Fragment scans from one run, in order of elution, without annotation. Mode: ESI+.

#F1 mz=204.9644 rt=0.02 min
#peak_mz	abundance
84.960	325
98.986	116
144.992	170
163.002	397
164.040	114
172.944	98
176.979	101
177.955	144
190.996	999
191.972	112

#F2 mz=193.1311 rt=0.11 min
#peak_mz	abundance
84.959	767
100.991	587
132.972	884
135.044	825
146.969	579
160.967	488
164.981	987
165.008	999
178.958	867
193.128	650

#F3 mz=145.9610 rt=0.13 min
#peak_mz	abundance
84.960	999
97.007	44
102.970	181
103.939	35
106.992	44
111.023	127
120.981	39
121.026	95
125.003	92
130.028	40

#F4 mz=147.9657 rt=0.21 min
#peak_mz	abundance
84.960	999
97.007	41
102.970	165
106.992	53
111.023	119
120.980	47
121.028	87
121.950	35
125.003	100
139.018	35

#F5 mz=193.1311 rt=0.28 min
#peak_mz	abundance
84.960	780
100.991	514
116.976	478
132.971	999
135.044	733
146.996	589
164.980	749
165.009	999
178.959	831
183.018	501

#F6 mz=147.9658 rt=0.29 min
#peak_mz	abundance
84.960	999
97.007	55
102.970	192
103.939	35
106.991	57
111.023	139
120.981	53
121.027	110
125.002	125
139.017	38

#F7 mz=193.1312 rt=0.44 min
#peak_mz	abundance
84.960	785
100.991	493
132.971	999
135.044	777
146.967	680
146.996	525
164.980	799
165.009	965
178.957	804
183.018	542

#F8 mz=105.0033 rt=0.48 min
#peak_mz	abundance
68.982	999
69.983	55
86.993	823
105.003	315

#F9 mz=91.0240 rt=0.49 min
#peak_mz	abundance
58.998	48
59.940	35
60.985	31
65.900	31
70.998	44
72.937	999
73.084	33
77.008	104

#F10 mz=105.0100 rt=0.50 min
#peak_mz	abundance
68.982	999
69.983	62
86.993	786
87.994	64

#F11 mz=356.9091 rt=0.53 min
#peak_mz	abundance
90.977	960
220.934	999
288.921	549

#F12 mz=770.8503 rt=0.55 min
#peak_mz	abundance
90.977	383
158.964	452
226.951	999
294.938	54
362.926	280
430.913	170

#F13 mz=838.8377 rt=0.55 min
#peak_mz	abundance
90.977	357
158.964	458
226.951	999
294.939	66
362.926	293
430.913	294
498.902	53

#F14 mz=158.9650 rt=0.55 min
#peak_mz	abundance
90.977	999
91.980	894
92.981	163

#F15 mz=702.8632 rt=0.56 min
#peak_mz	abundance
90.977	414
158.964	454
226.951	999
294.938	73
362.926	283
430.913	109

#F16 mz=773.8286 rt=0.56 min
#peak_mz	abundance
90.977	603
106.951	245
158.964	598
174.938	153
216.922	227
226.951	999
232.897	165
242.925	408
362.926	162
420.886	130

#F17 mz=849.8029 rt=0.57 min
#peak_mz	abundance
80.948	344
90.976	935
96.922	316
158.964	732
216.922	679
218.919	339
226.951	999
232.897	264
242.924	222
283.069	463

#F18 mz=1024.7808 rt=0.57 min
#peak_mz	abundance
80.948	267
90.977	721
96.922	279
158.964	677
216.922	500
218.919	234
226.951	999
242.924	199
283.070	905
299.044	425

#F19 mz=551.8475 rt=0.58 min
#peak_mz	abundance
80.948	92
82.945	63
198.861	40
257.949	34
258.817	50
261.087	128
283.069	999
284.071	131
285.066	54
299.042	35

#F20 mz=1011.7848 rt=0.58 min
#peak_mz	abundance
220.277	31
261.086	94
277.060	43
283.069	999
284.073	127
285.069	63
299.043	272
301.044	31
416.267	35
543.149	43

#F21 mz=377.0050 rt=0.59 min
#peak_mz	abundance
164.930	31
261.088	662
283.070	999
284.073	33
341.028	109

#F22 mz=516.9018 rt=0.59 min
#peak_mz	abundance
164.930	44
261.090	52
277.060	111
278.064	50
279.059	103
283.070	999
284.073	85
299.045	92
400.981	51
418.993	102

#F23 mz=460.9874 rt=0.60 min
#peak_mz	abundance
164.930	194
283.069	999
284.072	66
425.011	142

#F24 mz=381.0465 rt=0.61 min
#peak_mz	abundance
164.930	259
261.088	573
283.069	999
284.072	33

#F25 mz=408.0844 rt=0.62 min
#peak_mz	abundance
72.081	39
164.929	79
169.985	240
170.057	70
227.947	36
261.087	549
282.997	31
283.070	999

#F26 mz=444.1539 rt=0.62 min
#peak_mz	abundance
86.096	41
146.981	311
158.997	101
164.925	162
184.072	162
206.055	999
219.017	135
261.089	37
283.067	39
416.705	51

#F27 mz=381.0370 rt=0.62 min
#peak_mz	abundance
80.947	33
82.945	37
142.948	42
164.930	776
203.052	59
261.088	754
283.070	999
284.073	34

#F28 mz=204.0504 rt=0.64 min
#peak_mz	abundance
80.948	163
86.096	149
146.982	999
188.924	40

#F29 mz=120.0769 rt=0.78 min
#peak_mz	abundance
61.040	112
84.960	999
102.092	47
102.970	171
111.023	36

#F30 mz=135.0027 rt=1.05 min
#peak_mz	abundance
84.960	999
87.100	109
97.007	43

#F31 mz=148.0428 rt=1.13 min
#peak_mz	abundance
84.044	58
84.960	999
97.007	71
102.970	203
106.992	57
111.023	174
120.980	45
121.027	105
125.002	136
148.040	591

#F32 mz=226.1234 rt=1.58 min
#peak_mz	abundance
90.976	92
134.090	177
135.097	83
136.069	99
162.084	335
163.091	153
179.111	495
180.118	999
212.963	68
226.123	375

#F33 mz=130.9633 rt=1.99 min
#peak_mz	abundance
84.960	289
86.096	999
102.969	57

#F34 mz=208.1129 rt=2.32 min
#peak_mz	abundance
84.960	36
135.097	74
161.101	52
162.108	534
163.002	25
163.112	35
178.948	29
190.954	40
190.990	40
208.113	999

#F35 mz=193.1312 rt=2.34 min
#peak_mz	abundance
84.960	582
116.976	519
132.971	999
135.044	961
146.996	482
160.967	519
164.981	587
165.008	699
178.958	640
178.972	490

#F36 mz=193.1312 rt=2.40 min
#peak_mz	abundance
84.960	513
116.976	426
132.971	871
135.044	999
160.966	513
164.979	576
165.008	670
178.961	443
178.973	555
193.128	361

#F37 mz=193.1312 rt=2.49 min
#peak_mz	abundance
84.960	393
116.975	433
132.971	999
135.044	827
150.981	285
160.966	488
164.981	389
165.008	495
178.960	366
178.975	406

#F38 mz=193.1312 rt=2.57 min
#peak_mz	abundance
84.960	365
116.975	502
132.971	999
135.044	974
146.968	297
150.981	314
160.966	546
164.981	400
165.008	494
178.974	595

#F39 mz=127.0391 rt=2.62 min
#peak_mz	abundance
81.069	37
82.064	48
95.007	54
97.007	38
99.003	210
109.028	95
111.022	49
113.019	999

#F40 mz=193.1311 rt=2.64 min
#peak_mz	abundance
84.959	345
116.976	507
132.971	999
135.044	993
150.981	319
160.966	571
164.980	380
165.008	409
178.980	580
193.130	258

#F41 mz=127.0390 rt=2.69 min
#peak_mz	abundance
81.069	52
82.064	55
84.043	40
95.007	53
97.007	39
99.003	201
109.028	97
111.022	42
113.019	999
127.035	645

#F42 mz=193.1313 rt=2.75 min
#peak_mz	abundance
84.959	214
116.975	399
132.971	738
135.044	999
148.964	209
150.981	253
160.965	370
164.980	280
165.008	248
178.973	463

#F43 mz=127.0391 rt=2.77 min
#peak_mz	abundance
81.070	31
95.007	59
97.006	33
99.003	200
100.075	32
109.027	65
111.022	58
113.019	999
127.035	598

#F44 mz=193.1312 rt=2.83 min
#peak_mz	abundance
84.960	200
116.975	380
132.971	673
135.044	999
148.964	221
150.981	214
160.966	391
164.981	258
165.007	194
178.973	457

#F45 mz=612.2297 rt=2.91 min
#peak_mz	abundance
269.092	129
284.092	130
302.102	89
355.128	124
438.166	120
466.159	133
484.172	114
568.237	76
594.221	58
612.229	999

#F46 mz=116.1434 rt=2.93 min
#peak_mz	abundance
71.952	37
74.097	32
84.960	999
102.970	173
116.143	127

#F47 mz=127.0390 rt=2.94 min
#peak_mz	abundance
80.992	33
81.069	38
95.008	59
97.007	37
99.003	225
109.027	55
111.023	45
113.019	999
127.035	574

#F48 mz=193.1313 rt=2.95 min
#peak_mz	abundance
116.975	558
132.971	990
135.044	999
147.966	264
148.964	308
150.981	337
160.965	549
164.980	310
165.008	287
178.973	562

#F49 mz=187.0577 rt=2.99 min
#peak_mz	abundance
80.945	249
116.966	347
130.982	138
131.953	163
144.961	104
144.997	312
154.983	147
159.984	190
172.992	999
187.057	260

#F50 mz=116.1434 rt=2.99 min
#peak_mz	abundance
71.952	30
74.096	36
84.960	999
102.970	166
116.143	125

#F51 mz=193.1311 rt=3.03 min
#peak_mz	abundance
116.976	537
132.972	999
135.044	849
147.965	255
148.964	288
150.982	300
160.965	576
164.980	310
165.008	284
178.974	647

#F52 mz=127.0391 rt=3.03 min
#peak_mz	abundance
95.008	66
97.006	41
99.003	185
109.027	46
111.022	46
113.019	999
127.035	577

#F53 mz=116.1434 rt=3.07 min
#peak_mz	abundance
71.952	33
74.096	40
84.960	999
102.970	168
116.143	135

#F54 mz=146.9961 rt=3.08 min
#peak_mz	abundance
66.984	59
84.960	999
105.934	84
106.992	65
111.023	112
121.009	67
121.028	85

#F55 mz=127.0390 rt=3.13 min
#peak_mz	abundance
81.069	35
95.008	50
97.007	37
99.003	203
109.027	52
111.022	47
113.019	999

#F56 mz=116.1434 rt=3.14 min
#peak_mz	abundance
71.952	34
74.096	42
84.960	999
102.970	166
116.143	148

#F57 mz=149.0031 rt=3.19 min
#peak_mz	abundance
61.940	56
84.960	999
106.992	112

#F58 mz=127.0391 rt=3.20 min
#peak_mz	abundance
95.007	53
99.003	189
109.027	51
111.022	48
113.019	999

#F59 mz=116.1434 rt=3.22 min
#peak_mz	abundance
74.096	31
84.960	999
102.970	168
116.143	130

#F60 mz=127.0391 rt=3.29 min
#peak_mz	abundance
80.992	32
95.008	55
97.007	41
99.003	219
109.027	39
111.023	47
113.019	999

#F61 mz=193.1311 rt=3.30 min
#peak_mz	abundance
90.948	271
116.977	534
132.972	999
135.044	709
147.966	328
148.965	277
150.981	318
160.965	613
164.979	337
178.977	681

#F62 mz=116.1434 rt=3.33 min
#peak_mz	abundance
71.952	32
74.096	32
84.960	999
102.970	172
116.143	105

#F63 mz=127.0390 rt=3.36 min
#peak_mz	abundance
95.008	40
99.003	180
109.028	59
111.023	60
113.019	999

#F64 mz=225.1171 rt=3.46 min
#peak_mz	abundance
84.959	54
134.090	99
136.069	42
161.101	61
162.085	205
179.111	999
180.117	48
194.961	67
210.950	54
225.116	404

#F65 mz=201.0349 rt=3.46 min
#peak_mz	abundance
106.943	137
108.959	189
144.013	358
144.997	429
154.965	200
159.013	671
172.948	146
182.902	130
186.965	192
187.019	999

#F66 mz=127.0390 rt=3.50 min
#peak_mz	abundance
95.008	58
97.007	35
99.003	187
109.027	53
111.022	42
113.019	999

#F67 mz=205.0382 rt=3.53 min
#peak_mz	abundance
84.960	139
144.991	94
145.967	125
163.002	167
163.977	120
172.985	103
176.979	83
177.956	254
190.996	999
191.970	213

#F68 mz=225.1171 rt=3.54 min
#peak_mz	abundance
84.960	56
134.089	99
136.069	53
161.101	61
162.085	205
179.112	999
180.115	44
194.961	55
210.951	76
225.116	447

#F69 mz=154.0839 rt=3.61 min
#peak_mz	abundance
84.960	378
85.963	292
86.954	104
90.903	113
90.948	161
99.003	117
108.959	79
113.019	999
140.940	115
141.013	545

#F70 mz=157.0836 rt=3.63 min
#peak_mz	abundance
84.960	166
88.952	968
92.950	162
106.963	173
112.966	151
114.971	123
128.986	236
129.984	136
143.001	169
157.082	999

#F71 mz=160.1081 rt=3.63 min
#peak_mz	abundance
96.938	52
100.076	999
114.949	31
114.964	32
116.966	49
130.982	36
131.982	49
132.956	58
145.998	65
146.994	111

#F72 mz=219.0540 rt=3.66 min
#peak_mz	abundance
84.960	143
133.017	88
172.951	125
175.001	185
184.028	96
186.997	121
190.993	154
191.056	137
202.039	220
205.011	999

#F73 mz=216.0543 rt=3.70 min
#peak_mz	abundance
84.960	712
102.971	80
116.108	94
157.026	202
173.006	86
184.028	366
185.007	145
202.038	999
202.964	123
203.018	394

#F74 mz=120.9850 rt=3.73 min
#peak_mz	abundance
72.937	599
79.054	853
85.963	514
95.049	811
105.034	999

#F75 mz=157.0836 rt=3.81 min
#peak_mz	abundance
84.959	168
88.953	999
92.901	115
92.950	168
106.963	185
112.966	145
114.971	140
128.986	178
142.938	105
143.001	131

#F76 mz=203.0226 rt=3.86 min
#peak_mz	abundance
56.965	52
84.960	51
156.979	44
158.991	36
170.990	142
173.004	41
174.988	147
185.007	127
189.003	999
193.003	44

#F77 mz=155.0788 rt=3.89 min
#peak_mz	abundance
84.960	183
88.953	999
92.950	168
106.963	189
112.966	118
128.987	168
129.986	111
142.938	100
143.001	152
144.000	110

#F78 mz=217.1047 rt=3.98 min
#peak_mz	abundance
84.959	48
173.007	44
185.008	131
186.968	35
189.003	56
198.987	24
199.025	32
202.964	73
203.017	293
217.105	999

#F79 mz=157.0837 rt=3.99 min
#peak_mz	abundance
84.960	133
88.953	999
92.950	189
106.963	167
112.965	100
114.971	116
128.986	178
129.986	107
142.938	118
143.000	131

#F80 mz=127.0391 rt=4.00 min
#peak_mz	abundance
80.992	34
95.008	61
97.006	36
99.003	211
111.023	53
113.019	999

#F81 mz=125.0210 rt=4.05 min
#peak_mz	abundance
78.997	43
79.054	49
83.048	34
88.952	206
92.949	41
93.013	100
97.008	180
97.076	38
106.964	50
111.023	999

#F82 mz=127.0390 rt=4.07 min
#peak_mz	abundance
80.992	43
95.008	63
97.007	33
99.003	199
111.023	46
113.019	999

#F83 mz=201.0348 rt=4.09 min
#peak_mz	abundance
106.943	163
108.959	274
114.055	91
144.013	334
144.997	374
154.965	250
159.013	740
172.948	151
186.965	115
187.020	999

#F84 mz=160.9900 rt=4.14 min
#peak_mz	abundance
96.938	359
114.948	282
115.014	255
116.965	237
129.030	229
132.957	399
132.978	186
146.973	243
146.993	849
159.014	999

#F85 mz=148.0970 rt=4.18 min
#peak_mz	abundance
84.960	999
88.075	31
97.007	32
102.970	172
111.023	91
120.981	50
121.027	34
125.003	70

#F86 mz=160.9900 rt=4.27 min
#peak_mz	abundance
96.938	477
114.948	239
115.014	359
116.966	249
129.031	306
132.956	393
132.977	169
146.973	281
146.994	918
159.013	999

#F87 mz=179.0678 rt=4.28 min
#peak_mz	abundance
84.960	327
90.948	377
104.963	489
118.943	338
122.974	194
132.958	248
132.971	203
136.953	331
150.967	361
179.064	999

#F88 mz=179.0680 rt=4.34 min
#peak_mz	abundance
84.960	232
90.947	306
104.963	410
118.942	281
119.019	165
122.973	176
132.959	283
136.953	306
150.968	276
179.064	999

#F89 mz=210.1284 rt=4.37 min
#peak_mz	abundance
148.106	83
149.079	128
149.111	36
150.085	485
151.091	227
163.117	49
164.123	49
191.089	265
192.095	999
193.101	467

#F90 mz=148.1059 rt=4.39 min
#peak_mz	abundance
84.960	176
102.970	11
106.991	6
111.023	13
120.088	14
121.083	134
125.003	5
148.105	999

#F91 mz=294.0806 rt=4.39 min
#peak_mz	abundance
56.965	58
178.047	75
179.054	65
196.058	54
248.077	88
265.079	395
266.086	999
283.090	133
284.096	339
294.080	66

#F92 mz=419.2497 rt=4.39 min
#peak_mz	abundance
148.106	32
149.079	47
150.085	204
151.091	96
191.089	244
192.096	999
193.101	481
210.128	693
211.132	38

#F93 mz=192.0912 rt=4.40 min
#peak_mz	abundance
123.096	148
149.112	178
150.085	57
151.091	999
174.084	41

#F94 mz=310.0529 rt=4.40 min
#peak_mz	abundance
134.090	519
135.097	500
136.105	347
137.112	315
147.098	189
148.106	505
281.052	977
282.058	999
292.020	459
310.053	582

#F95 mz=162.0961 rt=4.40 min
#peak_mz	abundance
72.937	227
74.953	274
88.968	594
90.948	216
104.963	999
105.935	265
132.958	405
136.106	698
137.112	928
150.968	201

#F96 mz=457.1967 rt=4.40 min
#peak_mz	abundance
248.076	114
265.079	649
266.085	999
267.091	308
283.090	202
284.096	319
411.169	116
438.160	122
439.163	137
455.184	150

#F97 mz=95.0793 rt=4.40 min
#peak_mz	abundance
55.054	23
67.055	147
68.049	33
68.057	46
95.078	999

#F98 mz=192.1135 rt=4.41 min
#peak_mz	abundance
122.090	163
123.096	32
148.106	181
149.112	39
150.085	999
151.091	245
173.078	33
174.085	43

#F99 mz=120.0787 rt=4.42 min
#peak_mz	abundance
84.960	999
88.952	35
94.073	46
97.007	30
102.970	80
111.023	55

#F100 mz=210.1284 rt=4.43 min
#peak_mz	abundance
148.106	77
149.080	133
150.085	503
151.091	222
163.117	45
164.124	48
191.089	268
192.095	999
193.102	489
210.128	43

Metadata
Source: Mus musculus
Mass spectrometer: Q Exactive HF
Material: pancreatic islets
Dataset: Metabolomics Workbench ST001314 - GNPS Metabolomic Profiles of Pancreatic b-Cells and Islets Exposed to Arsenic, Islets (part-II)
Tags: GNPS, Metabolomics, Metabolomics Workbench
